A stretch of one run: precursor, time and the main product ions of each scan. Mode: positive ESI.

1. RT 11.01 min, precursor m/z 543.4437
543.448/999; 541.348/106; 541.307/153; 508.307/160; 504.950/99; 475.446/158; 336.932/97; 334.774/106; 319.225/136; 270.976/127; 203.071/97; 150.128/127; 135.005/97; 103.041/97

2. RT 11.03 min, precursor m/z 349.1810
349.182/999; 347.252/77; 347.135/50; 310.892/85; 193.047/73; 160.127/67

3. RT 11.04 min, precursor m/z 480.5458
480.548/999; 478.786/61; 477.306/59; 442.307/95; 441.300/300; 433.332/70; 411.237/59; 275.166/75; 256.308/70; 254.141/61; 227.195/63; 171.002/60; 149.024/88; 144.074/66

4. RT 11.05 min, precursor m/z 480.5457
480.551/999; 478.315/68; 477.280/68; 442.297/308; 441.299/437; 435.264/68; 347.189/83; 343.138/86; 314.081/83; 256.299/73; 226.960/71; 149.028/71; 141.159/106; 127.148/85

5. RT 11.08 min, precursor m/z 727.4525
727.456/999; 686.438/183; 685.438/149; 592.894/107; 482.552/85; 387.212/100; 373.282/86; 331.176/85; 320.874/93; 303.192/95; 295.893/97; 275.016/95; 226.948/239; 216.923/86

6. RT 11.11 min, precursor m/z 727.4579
727.462/999; 686.457/109; 685.437/260; 663.454/90; 406.972/96; 324.881/106; 305.173/92; 298.347/96; 293.178/96; 252.887/94; 226.949/254; 189.181/90; 156.993/96; 129.987/89

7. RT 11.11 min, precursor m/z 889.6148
887.571/264; 886.560/114; 758.906/92; 610.262/105; 609.284/176; 592.266/112; 457.321/192; 456.321/182; 455.313/999; 447.905/119; 441.297/92; 362.918/104; 226.957/144; 152.055/110

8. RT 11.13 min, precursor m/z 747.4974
747.500/999; 745.848/96; 609.095/64; 583.283/62; 519.292/245; 471.173/58; 470.285/211; 469.279/390; 337.264/60; 335.260/65; 327.223/77; 303.996/64; 285.244/77; 211.205/62

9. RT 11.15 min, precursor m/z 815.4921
815.502/944; 813.631/228; 811.555/144; 748.508/446; 747.500/999; 591.496/251; 475.236/110; 469.279/180; 464.893/135; 455.316/141; 399.212/158; 385.209/110; 313.272/141; 136.006/116

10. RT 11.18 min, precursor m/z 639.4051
639.411/999; 620.677/101; 573.403/90; 570.453/95; 569.303/142; 553.322/99; 399.251/112; 367.972/107; 362.914/88; 334.285/101; 283.264/296; 251.177/94; 221.140/114; 158.961/92

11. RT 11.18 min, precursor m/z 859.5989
856.543/127; 791.586/155; 689.371/117; 634.853/117; 583.252/250; 455.326/196; 443.300/142; 442.298/233; 441.296/999; 427.253/125; 342.066/119; 341.059/123; 323.054/134; 158.966/121

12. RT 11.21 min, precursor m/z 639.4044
639.412/999; 637.532/210; 637.389/110; 637.366/136; 606.393/102; 595.376/138; 569.314/144; 554.295/164; 507.140/110; 496.832/110; 489.780/110; 330.354/122; 283.267/104; 226.954/190

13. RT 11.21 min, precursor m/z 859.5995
857.031/115; 856.489/106; 609.279/130; 583.891/113; 583.263/135; 488.886/117; 447.913/185; 442.302/423; 441.302/999; 430.921/106; 300.968/117; 260.928/115; 257.080/106; 226.951/334

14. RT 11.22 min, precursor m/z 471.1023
471.104/849; 469.329/999; 468.808/63; 468.379/64; 468.303/97; 441.262/60; 434.197/53; 395.164/67; 286.033/64; 265.960/140; 200.959/80; 199.100/77; 172.118/218; 128.142/111

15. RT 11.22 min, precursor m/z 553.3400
551.829/212; 551.635/398; 551.357/739; 550.907/106; 550.626/999; 520.320/104; 498.283/133; 497.280/542; 486.104/106; 465.772/129; 464.513/116; 441.220/140; 268.306/125; 123.092/112

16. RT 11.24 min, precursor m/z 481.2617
481.260/999; 479.236/84; 478.321/132; 478.294/86; 442.303/218; 441.356/74; 441.295/969; 321.117/72; 254.285/70; 238.256/113; 217.113/77; 213.144/69; 149.026/74; 127.150/77

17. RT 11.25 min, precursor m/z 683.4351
683.435/999; 681.494/159; 681.427/96; 681.379/102; 620.362/89; 515.953/94; 505.335/91; 479.903/85; 469.331/87; 447.104/96; 364.175/96; 311.308/102; 243.943/94; 47.908/89

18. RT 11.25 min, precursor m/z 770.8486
766.533/222; 634.865/245; 566.893/357; 565.955/192; 519.301/172; 498.896/271; 495.298/222; 430.915/251; 392.957/208; 362.926/235; 227.954/281; 226.953/999; 158.962/453; 136.115/344

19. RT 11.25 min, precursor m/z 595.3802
595.381/999; 593.486/148; 593.374/180; 593.287/214; 550.539/130; 549.535/126; 525.285/208; 493.559/172; 492.545/144; 441.290/106; 294.308/114; 226.952/144; 164.924/104; 158.966/114

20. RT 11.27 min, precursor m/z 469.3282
469.327/999; 467.536/149; 467.241/133; 466.533/160; 329.164/136; 305.185/98; 265.961/229; 226.952/136; 200.950/116; 173.122/129; 172.117/247; 158.965/113; 128.146/126; 117.060/100

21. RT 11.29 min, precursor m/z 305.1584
305.160/999; 303.139/45; 303.099/40; 254.999/51

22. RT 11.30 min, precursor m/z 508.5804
508.579/999; 506.578/52; 492.563/77; 471.107/99; 470.375/60; 469.327/111; 441.295/160; 371.169/67; 307.175/55; 296.328/47; 270.329/52; 254.283/74; 227.263/57; 167.010/47

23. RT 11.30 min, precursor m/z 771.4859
771.486/999; 769.496/148; 718.998/118; 705.496/161; 636.406/123; 600.884/118; 566.883/163; 500.907/121; 498.899/136; 430.911/282; 362.926/248; 226.950/597; 158.966/121; 108.083/139

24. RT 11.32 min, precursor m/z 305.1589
305.159/999; 303.240/44; 303.186/49; 303.150/173; 263.148/39; 219.917/41; 216.793/46; 212.235/45; 209.874/40; 197.888/79; 161.098/48

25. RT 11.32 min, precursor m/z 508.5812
508.579/999; 471.106/76; 469.330/121; 463.783/43; 442.301/51; 441.291/139; 437.241/69; 256.299/50; 254.289/48; 226.951/64; 226.148/43; 213.114/48; 155.068/44; 102.131/66

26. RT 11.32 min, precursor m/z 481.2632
481.263/999; 479.291/85; 441.378/93; 441.296/627; 421.356/102; 312.090/95; 256.293/89; 242.282/87; 226.947/110; 226.249/83; 222.872/83; 158.959/95; 136.112/97; 127.147/106

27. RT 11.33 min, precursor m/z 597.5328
597.531/783; 595.637/101; 595.378/999; 495.604/110; 492.544/224; 473.291/101; 430.915/101; 362.928/135; 306.892/120; 272.199/131; 271.153/144; 226.953/110; 158.963/141; 149.109/112

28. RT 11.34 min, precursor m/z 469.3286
469.327/999; 467.538/147; 467.097/113; 466.541/125; 453.287/88; 409.042/94; 337.082/102; 318.015/97; 300.965/92; 193.090/101; 180.048/92; 172.116/198; 128.141/121; 116.051/224

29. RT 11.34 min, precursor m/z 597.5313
597.531/999; 595.883/68; 595.377/610; 594.655/88; 594.430/66; 592.472/68; 494.559/122; 492.551/133; 362.924/128; 339.292/66; 282.313/109; 233.902/66; 226.951/198; 158.961/97

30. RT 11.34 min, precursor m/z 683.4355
683.428/999; 681.906/131; 681.383/101; 614.330/99; 613.379/106; 613.331/110; 477.873/90; 463.184/92; 460.179/77; 437.247/80; 411.093/99; 326.174/79; 226.956/202; 122.098/88

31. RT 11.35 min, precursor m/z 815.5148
815.513/999; 812.044/145; 811.764/140; 777.542/118; 591.495/125; 430.913/134; 298.262/122; 239.239/163; 232.905/125; 226.954/165; 223.151/118; 150.127/281; 149.017/140; 130.158/116

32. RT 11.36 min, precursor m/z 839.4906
839.495/999; 837.568/137; 772.484/84; 771.491/95; 618.516/86; 584.255/115; 583.256/287; 566.889/213; 517.258/96; 430.910/134; 313.283/133; 290.216/86; 226.954/546; 158.966/248

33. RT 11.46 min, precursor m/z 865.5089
865.507/999; 863.517/65; 862.475/68; 861.149/51; 612.253/49; 609.271/159; 584.257/52; 583.255/103; 566.886/53; 554.906/65; 260.876/58; 227.957/48; 226.950/112; 135.003/46

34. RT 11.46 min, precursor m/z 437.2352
437.236/999; 435.208/94; 397.328/90; 371.169/117; 357.137/111; 320.872/183; 301.181/90; 279.117/111; 249.961/101; 226.942/101; 195.192/94; 193.082/123; 184.898/92; 113.057/98

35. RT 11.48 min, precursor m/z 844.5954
842.545/549; 841.493/938; 840.487/999; 618.516/504; 617.508/870; 517.267/778; 454.810/504; 441.302/488; 399.257/504; 380.280/481; 379.289/656; 243.939/488; 226.951/694; 158.964/633

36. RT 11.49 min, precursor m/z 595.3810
595.376/999; 592.416/91; 562.878/97; 562.359/94; 525.280/149; 492.555/103; 419.331/82; 326.347/91; 314.073/84; 283.314/81; 282.318/107; 265.131/92; 226.949/123; 150.131/84

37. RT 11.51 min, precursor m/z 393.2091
393.208/999; 391.243/43; 391.178/109; 390.303/47; 375.167/50; 359.233/47; 349.191/55; 322.162/50; 260.929/56; 247.134/49; 226.954/55; 199.102/62; 158.961/89; 130.165/72

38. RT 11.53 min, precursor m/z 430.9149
429.317/132; 429.245/96; 397.242/60; 362.934/116; 359.327/59; 344.102/57; 311.289/118; 303.064/60; 255.946/65; 227.957/102; 226.953/999; 158.987/65; 158.964/257; 150.133/60

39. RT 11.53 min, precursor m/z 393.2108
393.211/999; 391.111/99; 362.692/99; 359.248/94; 350.922/63; 325.150/85; 325.025/68; 259.059/68; 226.951/115; 189.089/63; 178.969/87; 158.967/115; 149.021/68; 120.990/95

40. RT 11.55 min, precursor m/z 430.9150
429.315/185; 429.277/59; 429.166/65; 428.455/56; 428.328/90; 415.258/78; 397.234/56; 362.929/108; 311.286/95; 294.950/124; 292.011/78; 227.955/69; 226.951/999; 158.966/137

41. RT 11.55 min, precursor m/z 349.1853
349.183/999; 347.221/60; 347.176/130; 221.152/65; 218.174/70; 217.100/63; 198.187/95; 160.158/72; 160.129/88

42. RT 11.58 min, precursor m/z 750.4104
747.901/99; 713.380/87; 712.383/130; 711.379/473; 710.380/725; 709.377/999; 693.340/112; 613.353/96; 612.818/73; 583.257/65; 371.192/72; 362.929/64; 226.951/133; 216.924/70

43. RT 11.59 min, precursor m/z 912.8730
910.644/143; 909.827/85; 909.642/152; 844.601/170; 843.642/115; 843.589/87; 496.572/122; 495.566/402; 494.564/999; 447.342/87; 430.917/97; 362.924/105; 226.949/113; 222.118/90

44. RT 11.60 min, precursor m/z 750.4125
747.848/69; 712.383/181; 711.376/403; 710.382/385; 709.450/110; 709.377/999; 709.302/44; 696.369/44; 695.341/43; 694.347/43; 693.342/94; 683.435/49; 566.897/49; 344.986/53

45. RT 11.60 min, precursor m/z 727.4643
727.460/999; 725.397/103; 724.499/125; 686.439/141; 685.445/215; 572.272/81; 439.211/93; 311.305/89; 273.187/98; 271.152/81; 226.948/120; 189.090/84; 158.966/172; 147.082/95

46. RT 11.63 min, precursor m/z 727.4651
727.460/999; 725.561/97; 723.503/131; 687.444/146; 686.432/171; 685.439/306; 682.873/107; 633.947/108; 533.359/91; 306.166/88; 303.231/101; 273.973/89; 271.076/99; 216.921/162

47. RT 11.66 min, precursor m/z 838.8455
836.588/287; 835.657/213; 772.496/209; 771.485/332; 702.855/585; 669.474/209; 634.888/356; 617.507/319; 566.885/377; 430.915/639; 362.926/880; 294.938/311; 226.952/999; 158.964/282

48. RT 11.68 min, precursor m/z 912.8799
910.698/100; 910.648/195; 909.641/114; 843.591/92; 700.568/95; 497.569/111; 496.567/143; 495.571/494; 494.564/999; 430.907/93; 315.206/92; 307.169/92; 239.237/93; 226.950/242

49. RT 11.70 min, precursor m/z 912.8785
910.549/110; 909.741/150; 845.866/104; 843.589/148; 643.818/128; 496.573/231; 495.572/287; 494.568/999; 494.322/108; 430.914/142; 265.971/136; 239.964/120; 226.952/203; 158.965/116

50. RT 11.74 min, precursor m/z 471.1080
471.106/999; 469.386/360; 469.324/453; 469.267/151; 427.280/111; 337.126/83; 303.105/118; 286.044/85; 265.963/252; 240.930/99; 226.970/87; 174.107/85; 172.118/294; 129.995/104

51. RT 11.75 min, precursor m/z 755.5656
755.559/105; 753.549/293; 713.390/152; 712.383/573; 711.381/999; 710.386/280; 709.392/41; 696.359/53; 695.349/85; 655.324/53; 498.302/55; 497.309/89; 469.279/71; 226.959/53

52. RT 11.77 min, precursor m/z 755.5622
755.554/206; 753.548/931; 713.381/216; 712.381/770; 711.380/999; 710.385/354; 709.373/52; 696.350/55; 695.350/91; 694.346/57; 497.309/271; 470.283/60; 469.279/112; 226.949/63

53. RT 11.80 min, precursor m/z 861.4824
861.479/693; 859.728/254; 859.546/494; 699.967/203; 606.235/229; 605.239/280; 584.247/324; 583.253/999; 442.297/240; 441.296/586; 430.921/273; 329.029/343; 279.225/254; 203.093/199

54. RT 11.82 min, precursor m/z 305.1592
305.160/999; 303.188/41; 303.140/66; 303.100/103; 263.135/57; 261.196/38; 251.958/36; 244.091/69; 213.243/40; 212.241/39; 207.097/37; 158.121/42; 107.061/58

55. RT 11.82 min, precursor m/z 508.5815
508.580/999; 506.305/64; 505.455/61; 476.305/69; 469.317/86; 459.220/68; 441.302/111; 439.149/90; 437.242/61; 381.191/69; 254.286/104; 173.078/80; 172.111/64; 130.163/60

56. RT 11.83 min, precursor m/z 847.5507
845.708/113; 844.525/140; 843.517/168; 784.554/117; 780.566/320; 779.560/999; 619.505/123; 617.512/152; 523.312/144; 442.300/148; 428.234/105; 387.244/137; 226.949/265; 162.073/103

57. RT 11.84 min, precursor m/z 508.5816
508.580/999; 506.590/64; 505.312/74; 466.499/62; 464.517/63; 439.152/89; 438.243/68; 397.192/74; 312.094/65; 306.002/78; 282.311/60; 282.139/62; 265.960/64; 265.254/62

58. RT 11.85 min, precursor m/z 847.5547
845.086/123; 844.742/90; 801.555/84; 781.574/166; 780.569/478; 779.565/999; 583.240/117; 523.322/98; 497.300/179; 360.959/81; 341.278/75; 302.227/76; 226.951/125; 163.039/78

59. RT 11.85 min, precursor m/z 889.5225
885.574/183; 779.581/225; 755.546/99; 754.548/537; 753.550/999; 651.570/103; 610.270/98; 540.248/120; 539.239/370; 498.319/122; 497.314/204; 494.564/173; 475.329/99; 441.293/192

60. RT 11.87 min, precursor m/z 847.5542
847.550/85; 844.111/51; 801.538/59; 781.573/145; 780.570/579; 779.560/999; 719.018/64; 563.329/74; 523.331/121; 504.935/50; 497.305/198; 494.565/72; 217.104/56; 173.086/50

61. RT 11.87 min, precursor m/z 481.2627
481.260/999; 479.078/69; 478.787/88; 442.303/85; 441.296/235; 431.351/69; 397.092/72; 372.175/75; 324.079/66; 278.010/80; 268.304/69; 243.243/67; 235.096/82; 188.097/75

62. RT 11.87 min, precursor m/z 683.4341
683.436/999; 681.581/108; 681.493/95; 681.384/180; 680.472/81; 614.485/89; 598.343/83; 359.022/108; 298.286/81; 285.003/116; 226.953/191; 169.192/94; 143.107/86; 108.080/83

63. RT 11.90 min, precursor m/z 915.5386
913.644/80; 782.569/84; 781.568/150; 780.565/489; 779.558/999; 638.310/68; 524.318/72; 497.372/73; 497.307/92; 496.579/75; 495.566/340; 494.565/696; 469.192/78; 329.028/68

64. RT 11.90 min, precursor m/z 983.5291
983.524/172; 981.663/181; 938.522/314; 937.506/192; 922.386/113; 801.541/140; 781.576/129; 780.563/591; 779.565/999; 537.293/166; 293.239/113; 283.265/129; 281.056/109; 226.953/153

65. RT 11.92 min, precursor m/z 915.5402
781.569/184; 780.689/70; 780.565/495; 779.564/999; 578.372/70; 524.331/85; 523.327/58; 522.589/62; 497.313/104; 496.567/77; 495.569/272; 494.563/622; 437.958/58; 228.966/63

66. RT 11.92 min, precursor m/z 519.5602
519.560/999; 517.368/748; 517.233/380; 516.548/367; 516.338/320; 488.327/374; 429.077/333; 418.283/326; 399.267/401; 332.143/326; 298.358/333; 270.321/360; 268.297/530; 244.949/320

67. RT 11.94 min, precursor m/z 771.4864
771.485/956; 769.417/196; 577.515/288; 566.883/150; 519.290/489; 498.310/293; 497.311/999; 494.563/400; 430.916/242; 362.932/189; 339.289/341; 313.279/329; 226.952/331; 158.970/242

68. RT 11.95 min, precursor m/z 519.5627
519.568/999; 517.439/177; 517.377/400; 516.503/253; 485.304/170; 349.198/211; 269.289/166; 268.303/264; 243.945/181; 242.285/177; 240.264/196; 227.956/196; 155.147/192; 153.137/192

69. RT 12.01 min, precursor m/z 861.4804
861.479/999; 859.544/176; 859.474/78; 779.573/109; 757.593/114; 605.237/87; 602.430/69; 586.466/70; 584.257/243; 583.253/507; 442.296/126; 441.304/124; 329.029/129; 226.952/134

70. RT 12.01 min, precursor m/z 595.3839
595.381/999; 593.832/103; 593.323/116; 563.867/100; 525.281/161; 494.564/129; 492.553/116; 464.520/92; 338.335/93; 314.276/106; 257.141/85; 254.284/92; 227.202/88; 173.086/88

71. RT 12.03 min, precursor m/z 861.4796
861.477/999; 859.745/78; 859.537/324; 607.220/84; 605.235/327; 585.243/71; 584.256/127; 583.256/468; 441.298/139; 293.857/77; 243.939/88; 226.954/90; 201.070/71; 200.133/73

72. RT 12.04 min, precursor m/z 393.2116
393.210/999; 391.396/63; 391.349/76; 391.213/70; 309.117/103; 305.156/61; 243.948/79; 226.959/81; 199.093/71; 197.211/87; 173.080/64; 158.962/129; 151.137/67; 121.137/60

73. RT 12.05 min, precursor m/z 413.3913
413.390/585; 411.346/162; 411.310/154; 371.157/128; 358.200/100; 343.065/92; 271.316/126; 270.317/408; 268.298/134; 245.059/108; 145.084/284; 144.082/999; 130.164/90; 116.067/108

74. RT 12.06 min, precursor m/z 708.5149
708.510/635; 665.459/72; 664.454/204; 663.455/600; 608.396/54; 607.387/127; 553.339/42; 552.332/175; 551.325/395; 497.268/41; 496.269/227; 495.266/999; 440.203/60; 439.202/193

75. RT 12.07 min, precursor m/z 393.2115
393.210/999; 391.297/50; 391.207/54; 349.179/46; 331.313/62; 325.232/45; 325.060/61; 319.147/46; 243.945/51; 226.980/71; 226.956/48; 185.210/53; 158.961/122; 141.129/57

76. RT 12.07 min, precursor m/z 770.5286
770.528/179; 767.449/81; 702.874/114; 635.880/73; 634.863/91; 566.888/138; 498.899/108; 441.265/111; 362.924/81; 227.958/118; 226.952/480; 117.087/73; 109.084/240; 108.080/999

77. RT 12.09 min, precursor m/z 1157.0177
1157.022/100; 869.387/38; 498.965/35; 498.901/75; 498.563/36; 497.582/46; 496.575/102; 495.571/415; 494.567/999; 491.446/39; 430.911/38; 371.911/36; 362.934/43; 294.945/34

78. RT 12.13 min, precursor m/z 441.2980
441.296/999; 439.783/114; 439.506/91; 439.307/79; 439.245/86; 438.236/123; 425.269/72; 399.258/88; 390.195/79; 389.712/77; 299.775/72; 203.121/76; 167.004/72; 158.967/86

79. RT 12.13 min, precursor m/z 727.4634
687.442/108; 686.438/432; 685.435/999

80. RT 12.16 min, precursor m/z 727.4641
727.460/63; 687.441/118; 686.437/456; 685.435/999

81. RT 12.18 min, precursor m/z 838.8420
771.478/110; 702.860/206; 687.439/92; 634.886/204; 614.477/93; 613.471/201; 566.888/232; 513.951/93; 498.906/152; 294.949/139; 266.969/95; 226.953/999; 173.224/92; 173.079/329

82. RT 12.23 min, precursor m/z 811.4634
811.463/582; 809.667/85; 809.586/93; 809.522/84; 583.250/190; 555.232/121; 311.932/98; 292.961/87; 265.958/113; 235.185/97; 226.952/199; 151.132/167; 150.129/999; 109.098/87

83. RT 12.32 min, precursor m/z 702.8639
700.614/134; 700.566/134; 699.555/174; 635.447/116; 634.863/161; 566.899/149; 551.326/165; 498.900/325; 439.218/134; 431.921/141; 430.919/614; 362.924/143; 226.952/999; 158.962/217

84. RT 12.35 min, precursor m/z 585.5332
585.533/999; 583.614/61; 582.638/47; 554.863/43; 497.573/42; 311.932/51; 300.966/43; 265.976/45; 243.944/63; 226.950/54; 199.183/44; 150.126/46; 130.158/43; 122.096/46

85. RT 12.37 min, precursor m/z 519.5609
519.559/999; 517.365/406; 489.323/181; 432.874/195; 390.330/177; 375.144/184; 323.267/240; 298.341/188; 296.335/192; 284.295/203; 270.316/354; 269.311/199; 268.301/354; 240.271/420

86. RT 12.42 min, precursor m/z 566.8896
565.359/275; 564.549/275; 530.535/254; 511.564/260; 431.928/216; 430.915/606; 362.928/999; 309.301/210; 294.939/390; 282.320/219; 282.280/257; 254.290/186; 226.952/834; 158.966/352

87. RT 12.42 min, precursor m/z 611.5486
611.545/999; 609.380/67; 564.556/134; 563.547/331; 325.321/88; 308.294/321; 299.308/84; 283.265/157; 282.280/180; 281.293/82; 245.738/66; 226.952/85; 158.965/88; 129.992/62

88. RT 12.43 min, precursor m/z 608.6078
607.004/197; 576.389/175; 565.556/231; 564.552/347; 563.549/562; 326.317/203; 308.294/999; 283.272/244; 282.277/496; 281.296/197; 226.947/275; 200.954/222; 197.975/200; 113.134/175

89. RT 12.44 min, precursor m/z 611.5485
611.549/999; 609.412/52; 576.390/35; 565.414/39; 564.552/115; 563.549/115; 430.913/43; 372.164/41; 336.830/39; 309.299/48; 308.297/109; 282.281/105; 226.954/75; 158.962/74

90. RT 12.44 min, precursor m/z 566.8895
565.364/274; 564.640/120; 564.559/191; 563.547/233; 437.168/106; 431.916/114; 430.911/692; 401.936/108; 362.927/607; 308.300/181; 307.315/120; 265.963/136; 226.951/999; 158.965/327

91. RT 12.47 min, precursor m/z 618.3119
615.335/195; 579.284/697; 578.287/230; 577.285/801; 523.222/362; 522.220/126; 521.221/988; 335.065/413; 334.072/190; 333.066/987; 317.057/427; 316.059/233; 315.057/999; 299.027/198

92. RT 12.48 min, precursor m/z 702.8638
700.582/397; 699.737/80; 682.624/99; 625.973/78; 566.886/151; 499.899/118; 498.898/244; 430.913/999; 427.295/80; 362.924/298; 294.932/182; 227.953/99; 226.949/829; 158.964/403

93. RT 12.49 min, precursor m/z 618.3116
615.337/534; 580.285/262; 579.283/564; 578.295/554; 577.287/822; 523.221/489; 522.224/234; 521.222/840; 335.065/501; 334.065/229; 333.065/894; 317.054/254; 315.057/999; 299.023/270

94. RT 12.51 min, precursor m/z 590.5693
590.567/260; 588.452/88; 587.540/176; 554.896/106; 545.786/102; 473.115/113; 326.322/129; 309.299/138; 308.340/120; 308.293/999; 307.306/244; 242.924/97; 184.884/85; 158.965/122

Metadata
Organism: Cyanobacteria
MS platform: maXis
Preparation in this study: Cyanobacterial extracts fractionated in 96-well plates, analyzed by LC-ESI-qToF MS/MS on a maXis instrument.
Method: LC-ESI-qToF MS/MS, maXis
Study: Cyanobacteria
